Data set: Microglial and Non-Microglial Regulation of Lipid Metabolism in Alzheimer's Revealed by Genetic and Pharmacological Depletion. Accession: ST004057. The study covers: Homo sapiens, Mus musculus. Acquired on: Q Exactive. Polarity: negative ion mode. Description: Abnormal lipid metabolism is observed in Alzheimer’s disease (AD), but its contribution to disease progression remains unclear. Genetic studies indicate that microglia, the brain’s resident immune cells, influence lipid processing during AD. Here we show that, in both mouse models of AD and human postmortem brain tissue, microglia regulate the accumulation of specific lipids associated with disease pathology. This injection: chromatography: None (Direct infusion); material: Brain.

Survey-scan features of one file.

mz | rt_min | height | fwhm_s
851.492 | 2.97 | 6.1e4 | 25
783.528 | 2.97 | 6.0e4 | 6
880.607 | 2.97 | 5.6e4 | 6
681.500 | 2.97 | 5.6e4 | 8
531.302 | 2.97 | 5.6e4 | 17
838.536 | 2.97 | 5.5e4 | 18
838.631 | 2.98 | 8.7e4 | 4
752.555 | 2.98 | 5.7e4 | 21
672.877 | 2.98 | 5.4e4 | 18
910.548 | 3.03 | 7.4e4 | 14
822.558 | 3.04 | 9.7e4 | 19
850.567 | 3.04 | 6.0e4 | 23
694.470 | 3.04 | 7.0e5 | 43
798.555 | 3.05 | 2.7e5 | 6
760.945 | 3.05 | 7.3e4 | 34
793.434 | 3.05 | 6.7e4 | 5
781.473 | 3.05 | 6.5e4 | 40
659.517 | 3.05 | 6.4e4 | 24
795.531 | 3.05 | 6.0e4 | 3
769.499 | 3.05 | 5.8e4 | 56
568.265 | 3.05 | 5.5e4 | 16
895.577 | 3.06 | 6.6e4 | 7
776.433 | 3.06 | 5.5e4 | 6
720.936 | 3.07 | 1.6e5 | 17
531.302 | 3.08 | 6.2e4 | 2
532.295 | 3.08 | 5.9e4 | 37
800.562 | 3.08 | 5.6e4 | 3
988.925 | 3.08 | 5.3e4 | 5
632.445 | 3.13 | 6.1e4 | 7
814.718 | 3.15 | 7.5e4 | 33
566.951 | 3.15 | 6.0e4 | 34
579.445 | 3.15 | 5.8e4 | 10
806.498 | 3.15 | 5.6e4 | 15
820.602 | 3.15 | 5.3e4 | 15
845.542 | 3.16 | 6.6e4 | 3
670.939 | 3.16 | 6.0e4 | 4
689.482 | 3.16 | 5.8e4 | 12
855.520 | 3.16 | 5.5e4 | 12
941.915 | 3.16 | 5.4e4 | 3
759.937 | 3.17 | 9.3e4 | 3
946.577 | 3.17 | 5.9e4 | 13
872.516 | 3.17 | 5.7e4 | 5
795.530 | 3.19 | 5.8e4 | 6
793.555 | 3.21 | 8.6e4 | 32
792.564 | 3.23 | 6.0e4 | 19
724.429 | 3.23 | 5.7e4 | 4
765.536 | 3.24 | 7.7e4 | 19
658.946 | 3.24 | 6.4e4 | 5
693.441 | 3.24 | 5.5e4 | 17
758.566 | 3.25 | 7.7e4 | 9
842.586 | 3.25 | 7.0e4 | 14
876.583 | 3.25 | 6.9e4 | 9
908.636 | 3.25 | 6.2e4 | 25
781.556 | 3.25 | 5.8e4 | 29
538.956 | 3.25 | 5.5e4 | 9
768.512 | 3.30 | 8.8e4 | 4
809.587 | 3.31 | 6.7e4 | 13
834.575 | 3.37 | 5.7e4 | 17
662.535 | 3.38 | 5.3e4 | 18
780.408 | 3.39 | 5.7e4 | 8
743.438 | 3.39 | 5.5e4 | 15
625.941 | 3.40 | 8.7e4 | 37
501.963 | 3.40 | 6.2e4 | 8
752.556 | 3.41 | 7.6e4 | 5
970.936 | 3.41 | 6.6e4 | 6
758.930 | 3.41 | 6.5e4 | 31
786.927 | 3.41 | 6.2e4 | 9
566.951 | 3.41 | 6.1e4 | 9
991.913 | 3.41 | 5.9e4 | 30
832.498 | 3.42 | 7.0e4 | 7
918.925 | 3.42 | 6.4e4 | 18
859.621 | 3.42 | 5.7e4 | 13
604.513 | 3.42 | 5.6e4 | 21
975.917 | 3.43 | 9.6e4 | 14
822.558 | 3.43 | 8.7e4 | 12
880.608 | 3.43 | 6.5e4 | 5
757.591 | 3.43 | 6.5e4 | 38
744.411 | 3.43 | 5.7e4 | 28
686.950 | 3.43 | 5.6e4 | 19
877.622 | 3.44 | 5.7e4 | 26
878.517 | 3.44 | 5.6e4 | 21
542.371 | 3.45 | 7.0e4 | 20
888.664 | 3.45 | 5.4e4 | 11
609.946 | 3.45 | 1.9e5 | 8
808.927 | 3.45 | 9.6e4 | 22
838.632 | 3.45 | 8.5e4 | 5
888.932 | 3.45 | 7.0e4 | 33
610.448 | 3.45 | 6.4e4 | 5
946.577 | 3.45 | 5.9e4 | 21
531.302 | 3.45 | 5.7e4 | 11
593.447 | 3.46 | 8.1e4 | 9
842.586 | 3.46 | 5.4e4 | 20
895.577 | 3.48 | 5.8e4 | 3
832.498 | 3.52 | 7.0e4 | 10
660.951 | 3.52 | 5.7e4 | 5
798.555 | 3.56 | 2.8e5 | 32
795.530 | 3.56 | 6.8e4 | 7
786.927 | 3.56 | 5.6e4 | 18
970.936 | 3.56 | 5.5e4 | 4
878.518 | 3.57 | 5.6e4 | 9
